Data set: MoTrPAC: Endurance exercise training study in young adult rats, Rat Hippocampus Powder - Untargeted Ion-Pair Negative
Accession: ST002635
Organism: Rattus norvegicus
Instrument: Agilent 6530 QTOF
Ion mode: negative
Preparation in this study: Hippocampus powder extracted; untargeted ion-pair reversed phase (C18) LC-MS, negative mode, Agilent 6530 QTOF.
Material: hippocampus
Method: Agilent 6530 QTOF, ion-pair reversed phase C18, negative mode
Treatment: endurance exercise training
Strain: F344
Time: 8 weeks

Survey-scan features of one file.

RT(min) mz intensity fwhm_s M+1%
14.67 468.283 1.9e3 10 -
14.67 554.302 1.8e3 16 -
14.67 1198.048 1.7e3 10 -
14.67 1120.037 1.7e3 15 -
14.67 647.330 1.6e3 8 -
14.67 1156.038 1.4e3 13 -
14.67 1134.038 1.4e3 5 -
14.67 1014.027 1.3e3 12 -
14.67 1088.025 1.3e3 8 -
14.67 565.333 1.3e3 12 -
14.67 996.026 1.2e3 13 -
14.67 298.156 1.2e3 8 -
14.67 574.305 1.2e3 13 -
14.67 1083.032 1.2e3 10 -
14.68 902.425 4.8e3 5 52
14.68 880.443 3.8e3 5 57
14.68 1188.563 3.1e3 8 89
14.68 990.994 3.0e3 14 -
14.68 570.325 2.6e3 13 -
14.68 573.314 2.2e3 13 -
14.68 506.204 2.0e3 4 -
14.68 1009.385 1.9e3 5 62
14.68 924.409 1.8e3 6 73
14.68 652.083 1.8e3 12 -
14.68 554.454 1.4e3 10 -
14.68 988.024 1.3e3 8 -
14.68 882.618 1.3e3 10 -
14.68 557.178 1.2e3 6 -
14.68 1086.032 1.2e3 7 -
14.68 563.125 1.2e3 6 -
14.68 992.017 1.2e3 14 -
14.70 590.250 5.3e3 8 38
14.70 760.204 5.1e3 8 34
14.70 730.620 2.8e3 13 -
14.70 478.149 2.3e3 11 -
14.70 586.328 1.8e3 13 -
14.70 737.058 1.6e3 14 -
14.70 727.590 1.6e3 42 70
14.70 867.445 1.5e3 4 -
14.70 1172.038 1.4e3 8 -
14.70 1160.043 1.4e3 7 -
14.70 655.253 1.4e3 11 -
14.70 865.297 1.2e3 7 -
14.70 542.310 1.1e3 12 -
14.70 1137.541 1.1e3 7 -
14.72 640.252 5.0e3 7 38
14.72 397.227 2.4e3 4 -
14.72 637.280 2.3e3 6 -
14.72 489.365 2.3e3 13 -
14.72 676.231 2.2e3 7 -
14.72 632.281 1.8e3 11 57
14.72 597.306 1.5e3 4 -
14.72 482.260 1.5e3 12 -
14.72 475.338 1.4e3 7 -
14.72 1124.037 1.3e3 5 67
14.72 810.210 1.3e3 5 -
14.72 1162.037 1.2e3 8 -
14.72 1074.029 1.2e3 9 -
14.72 316.921 1.2e3 8 -
14.72 1130.031 1.1e3 7 -
14.73 616.251 4.0e3 5 -
14.73 494.332 3.3e3 13 -
14.73 552.332 2.9e3 6 -
14.73 731.623 2.2e3 13 43
14.73 871.246 1.8e3 8 -
14.73 613.277 1.8e3 5 -
14.73 497.313 1.7e3 5 -
14.73 526.317 1.5e3 5 -
14.73 143.991 1.5e3 13 -
14.73 571.335 1.2e3 6 -
14.75 959.199 5.3e3 10 39
14.75 1129.153 3.6e3 10 42
14.75 810.599 2.4e3 13 -
14.75 485.280 1.5e3 13 -
14.75 441.254 1.3e3 5 -
14.75 823.615 1.3e3 13 -
14.75 1090.020 1.3e3 6 -
14.75 701.231 1.2e3 8 -
14.75 1008.032 1.2e3 8 -
14.75 491.322 1.2e3 9 -
14.77 654.250 4.9e3 11 -
14.77 672.253 1.6e3 8 -
14.77 1040.033 1.5e3 8 -
14.77 984.994 1.2e3 6 -
14.77 668.629 1.2e3 7 -
14.77 474.979 1.1e3 5 -
14.82 471.231 1.2e3 10 -
14.83 892.451 4.4e3 12 -
14.83 822.556 2.1e3 9 -
14.85 658.369 4.9e3 4 35
14.85 575.331 3.5e3 8 -
14.85 980.946 3.3e3 8 31
14.85 1152.501 3.3e3 4 59
14.85 1025.488 2.8e3 8 77
14.85 631.280 2.2e3 8 -
14.85 628.306 1.9e3 10 -
14.85 611.218 1.9e3 8 -
14.85 1172.564 1.7e3 4 74
14.85 769.272 1.5e3 6 -
14.85 1132.435 1.4e3 8 -
14.85 112.978 1.4e3 10 -
14.85 143.981 1.3e3 9 -
14.85 978.426 1.3e3 8 -
14.85 727.537 1.3e3 8 -
14.85 489.329 1.2e3 7 -
14.87 1148.565 3.5e3 5 58
14.87 945.162 3.4e3 6 37
14.87 651.327 3.0e3 8 -
14.87 493.301 2.7e3 8 -
14.87 919.961 2.5e3 8 -
14.87 848.389 2.2e3 7 46
14.87 554.266 2.1e3 10 -
14.87 721.361 2.0e3 5 -
14.87 1047.468 2.0e3 5 61
14.87 928.018 2.0e3 5 -
14.87 1038.395 2.0e3 7 62
14.87 1115.103 1.7e3 9 43
14.87 1010.068 1.6e3 5 -
14.87 854.436 1.6e3 6 49
14.87 645.258 1.5e3 5 -
14.87 558.343 1.5e3 6 -
14.87 471.969 1.5e3 8 -
14.87 766.298 1.4e3 5 -
14.87 577.098 1.3e3 6 -
14.87 770.230 1.2e3 8 -
14.87 527.251 1.2e3 8 -
14.87 378.128 1.2e3 4 -
14.87 668.578 1.1e3 8 -
14.87 1095.040 1.1e3 7 -
14.88 860.190 4.9e3 8 35
14.88 552.289 4.6e3 8 28
14.88 670.184 4.6e3 8 35
14.88 1043.532 4.4e3 5 58
14.88 826.408 3.8e3 8 54
14.88 494.297 3.3e3 32 -
14.88 730.566 3.0e3 8 52
14.88 507.236 2.8e3 5 -
14.88 840.126 2.7e3 8 -
14.88 667.210 2.4e3 6 35
14.88 810.539 2.1e3 8 -
14.88 1128.505 2.1e3 4 57
14.88 664.239 2.0e3 8 -
14.88 925.099 2.0e3 6 -
14.88 528.268 1.6e3 7 -
14.88 1123.364 1.4e3 6 59
14.88 772.246 1.3e3 8 -
14.88 933.364 1.2e3 7 79
14.88 812.395 1.2e3 8 -
14.88 1180.003 1.2e3 6 -
14.88 468.997 1.1e3 10 -
14.88 402.268 1.1e3 8 -
14.90 59.010 5.2e3 10 -
14.90 665.045 5.1e3 8 32
14.90 581.279 3.9e3 7 -
14.90 953.422 3.6e3 7 50
14.90 1030.131 3.0e3 8 32
14.90 312.149 2.4e3 7 -
14.90 826.725 2.0e3 8 -
14.90 1089.911 1.9e3 10 -
14.90 758.282 1.7e3 7 -
14.90 492.129 1.7e3 7 -
14.90 546.244 1.3e3 9 -
14.90 756.158 1.3e3 7 -
14.90 818.437 1.2e3 4 -
14.90 377.162 1.1e3 6 -
14.92 834.987 3.8e3 8 31
14.92 750.017 3.5e3 8 -
14.92 673.308 2.5e3 7 -
14.92 435.178 2.2e3 5 -
14.92 1004.931 2.2e3 8 -
14.92 994.281 2.0e3 5 60
14.92 843.249 2.0e3 8 -
14.92 928.221 1.8e3 9 -
14.92 467.274 1.6e3 6 -
14.92 412.135 1.3e3 9 -
14.92 401.868 1.1e3 8 -
14.92 592.348 1.1e3 7 -
14.93 570.243 5.0e3 6 -
14.93 496.106 2.1e3 8 -
14.93 667.575 2.1e3 8 -
14.93 571.810 1.8e3 8 -
14.93 1174.875 1.5e3 8 -
14.93 141.007 1.2e3 10 -
14.93 996.665 1.2e3 8 -
14.93 1127.299 1.2e3 8 -
14.95 864.124 4.0e3 8 -
14.95 558.253 2.4e3 5 -
14.95 303.210 2.4e3 4 -
14.95 470.227 2.3e3 8 -
14.95 741.754 2.2e3 7 -
14.95 884.186 2.0e3 12 -
14.95 911.695 1.8e3 8 -
14.95 969.157 1.4e3 18 -
14.95 474.942 1.3e3 8 -
14.95 1156.433 1.3e3 8 55
14.95 950.098 1.2e3 8 -
15.00 860.254 4.7e3 5 44
15.00 684.351 4.1e3 4 37
15.00 607.328 4.0e3 6 -
15.00 582.282 3.7e3 7 -
15.00 826.786 3.7e3 8 -
15.00 647.322 3.5e3 6 -
15.00 586.259 3.0e3 4 -
15.00 1052.338 3.0e3 6 -
15.00 1043.612 2.9e3 3 44
15.00 297.153 2.9e3 8 -
15.00 631.331 2.7e3 3 -
15.00 691.300 2.7e3 5 -
15.00 494.335 2.4e3 7 -
15.00 575.373 2.0e3 8 45
15.00 446.288 1.9e3 6 -
15.00 835.048 1.6e3 5 -
15.00 799.278 1.5e3 6 -
15.00 472.004 1.5e3 5 -
15.00 485.281 1.2e3 8 -
15.00 469.029 1.2e3 8 -
15.00 826.222 1.2e3 6 -
15.00 667.260 1.1e3 4 -
15.02 607.264 4.6e3 5 24
15.02 570.287 3.1e3 14 -
15.02 981.020 2.9e3 8 22
15.02 664.383 2.1e3 6 -
15.02 493.339 2.1e3 8 -
15.02 1115.186 2.0e3 5 49
15.02 396.147 1.8e3 8 -
15.02 558.295 1.5e3 5 -
15.02 491.326 1.4e3 7 -
15.02 543.308 1.3e3 7 -
15.02 799.435 1.2e3 7 -
15.02 772.304 1.2e3 5 -
15.03 544.280 2.5e3 5 -
15.03 629.243 1.9e3 5 -
15.03 727.376 1.7e3 10 -
15.03 349.206 1.6e3 5 -
15.03 714.221 1.3e3 7 -
15.05 578.347 4.7e3 7 41
15.05 362.237 3.5e3 6 38
15.05 911.765 3.2e3 8 -
15.05 934.179 3.2e3 6 -
15.05 657.273 2.5e3 7 -
15.05 1019.157 2.3e3 6 -
15.05 570.329 2.3e3 8 -
15.05 1104.129 1.9e3 5 -
15.05 231.944 1.3e3 6 -
15.05 378.241 1.3e3 8 -
15.05 666.301 1.2e3 7 49
15.07 764.224 4.6e3 5 39
15.07 337.206 4.1e3 5 -
15.07 849.200 3.8e3 6 27
15.07 996.743 3.0e3 8 -
15.07 594.134 2.7e3 6 40
15.07 571.854 2.5e3 8 -
15.07 421.205 2.4e3 6 -
15.07 130.944 2.2e3 8 -
15.07 673.296 1.8e3 9 -
15.07 667.625 1.7e3 8 64
15.07 475.329 1.6e3 7 -
15.07 934.041 1.4e3 6 -
15.07 676.270 1.3e3 5 -
15.07 1104.006 1.3e3 7 -
15.07 1019.021 1.2e3 6 -
15.07 937.213 1.2e3 5 -
15.07 390.000 1.2e3 7 -
15.07 298.156 1.1e3 8 -
15.08 697.314 4.9e3 7 -
15.08 484.276 4.6e3 5 -
15.08 509.156 3.6e3 6 -
15.08 389.310 3.3e3 8 29
15.08 679.305 3.2e3 4 -
15.08 679.110 2.7e3 7 -
15.08 730.621 2.7e3 8 -
15.08 767.260 2.3e3 5 38
15.08 764.087 2.1e3 6 29
15.08 568.315 1.6e3 9 -
15.08 495.300 1.5e3 26 -
15.08 852.239 1.4e3 4 -
15.08 1189.109 1.4e3 6 -
15.08 975.496 1.2e3 4 86
15.10 741.810 3.4e3 8 -
15.10 342.265 3.3e3 4 -
15.10 671.355 2.2e3 6 43
15.10 307.196 2.0e3 3 -
15.10 401.899 1.4e3 7 -
15.10 694.392 1.2e3 5 -
15.10 406.263 1.2e3 4 -
15.10 474.979 1.2e3 8 -
15.13 629.273 2.1e3 4 -
15.15 556.309 4.5e3 7 -
15.15 806.436 1.4e3 7 -
15.20 632.350 1.2e3 13 -
15.22 425.258 2.7e3 5 -
15.22 911.764 2.6e3 4 -
15.22 605.323 2.5e3 5 -
15.22 570.334 2.3e3 14 -
15.22 646.371 2.0e3 3 -
15.22 431.277 1.6e3 5 -
15.22 839.412 1.4e3 5 -
15.23 924.371 4.6e3 6 54
15.23 560.300 4.1e3 4 -
15.23 648.248 3.7e3 5 -
15.23 716.256 3.4e3 5 -
15.23 801.233 3.4e3 5 -
15.23 733.226 2.4e3 6 -
15.23 886.212 2.3e3 6 -
15.23 130.944 1.9e3 6 -
15.23 903.183 1.7e3 4 -
15.23 779.409 1.6e3 4 -
15.23 946.355 1.5e3 4 -
15.23 708.408 1.5e3 4 -
15.23 607.337 1.5e3 11 -
15.23 398.328 1.5e3 9 -
15.23 432.216 1.5e3 8 -
15.23 316.921 1.3e3 6 -
15.23 659.357 1.2e3 6 -
15.23 549.322 1.2e3 7 -
15.23 402.297 1.1e3 19 -
15.25 1008.224 4.6e3 6 38
15.25 1093.201 4.0e3 5 35
15.25 461.291 4.0e3 8 -
15.25 481.330 3.9e3 5 -
15.25 527.336 3.9e3 5 -
15.25 1189.661 3.8e3 4 -
15.25 568.326 3.4e3 8 -
15.25 496.313 3.3e3 10 -
15.25 458.349 3.3e3 7 -
15.25 543.327 3.1e3 7 -
15.25 999.641 2.8e3 5 59
15.25 461.319 2.5e3 6 -
15.25 747.344 2.4e3 6 -
15.25 1178.178 2.2e3 6 -
15.25 971.187 2.0e3 5 -
15.25 469.284 2.0e3 6 -
15.25 1068.647 1.8e3 4 -
15.25 566.345 1.7e3 4 -
15.25 628.357 1.7e3 7 -
15.25 1056.164 1.6e3 6 -
15.25 589.389 1.6e3 16 -
15.25 506.327 1.6e3 9 -
15.25 631.337 1.6e3 6 -
15.25 112.986 1.3e3 18 -
15.25 709.370 1.3e3 6 -
15.25 713.356 1.2e3 7 -
15.25 835.295 1.2e3 4 -
15.25 846.531 1.2e3 4 -
15.25 940.622 1.1e3 9 -
15.27 670.393 4.2e3 6 31
15.27 673.370 4.1e3 8 44
15.27 750.319 2.6e3 6 -
15.27 652.384 2.3e3 7 -
15.27 727.643 1.8e3 6 -
15.27 758.346 1.6e3 6 -
15.28 973.627 5.3e3 12 -
15.28 684.409 4.0e3 8 42
15.28 630.376 3.2e3 7 44
15.28 613.288 3.0e3 7 50
15.28 1019.650 2.9e3 8 72
15.28 720.407 2.0e3 6 46
15.28 698.271 1.9e3 8 -
15.28 610.314 1.9e3 7 -
15.28 772.364 1.5e3 6 -
15.28 513.312 1.4e3 8 -
15.28 707.210 1.4e3 10 -
15.28 1126.612 1.1e3 10 57
15.30 537.256 4.9e3 7 24
15.30 633.353 4.1e3 8 36
15.30 1004.338 3.5e3 10 53
15.30 1023.642 3.3e3 6 60
15.30 534.283 3.0e3 7 -
15.30 950.387 2.8e3 7 45
15.30 528.475 2.3e3 16 -
15.30 1041.634 1.8e3 7 44
15.30 1117.564 1.6e3 6 -
15.30 1108.621 1.6e3 5 -
15.30 723.383 1.5e3 10 -
15.30 141.017 1.4e3 29 -
15.30 1160.673 1.3e3 5 -
15.32 718.354 4.5e3 8 44
15.32 1131.680 2.4e3 7 54
15.32 1032.587 2.3e3 7 -
15.32 806.305 2.1e3 9 49
15.32 806.499 1.9e3 10 71
15.32 970.135 1.9e3 5 -
15.32 622.234 1.7e3 10 -
15.32 605.478 1.6e3 4 -
15.32 769.425 1.5e3 14 -
15.32 820.515 1.2e3 15 -
15.32 956.653 1.2e3 6 -
15.32 821.517 1.1e3 6 -
15.33 721.328 4.9e3 9 38
15.33 1134.657 3.9e3 7 52
15.33 227.202 3.5e3 7 -
15.33 809.281 2.6e3 10 36
15.33 664.383 2.1e3 7 -
15.33 803.332 1.9e3 14 43
15.33 894.256 1.4e3 9 -
15.33 753.386 1.2e3 5 -
15.33 888.306 1.2e3 8 -
15.33 381.246 1.1e3 11 -
15.35 143.991 4.5e3 14 -
15.35 724.302 4.2e3 9 42
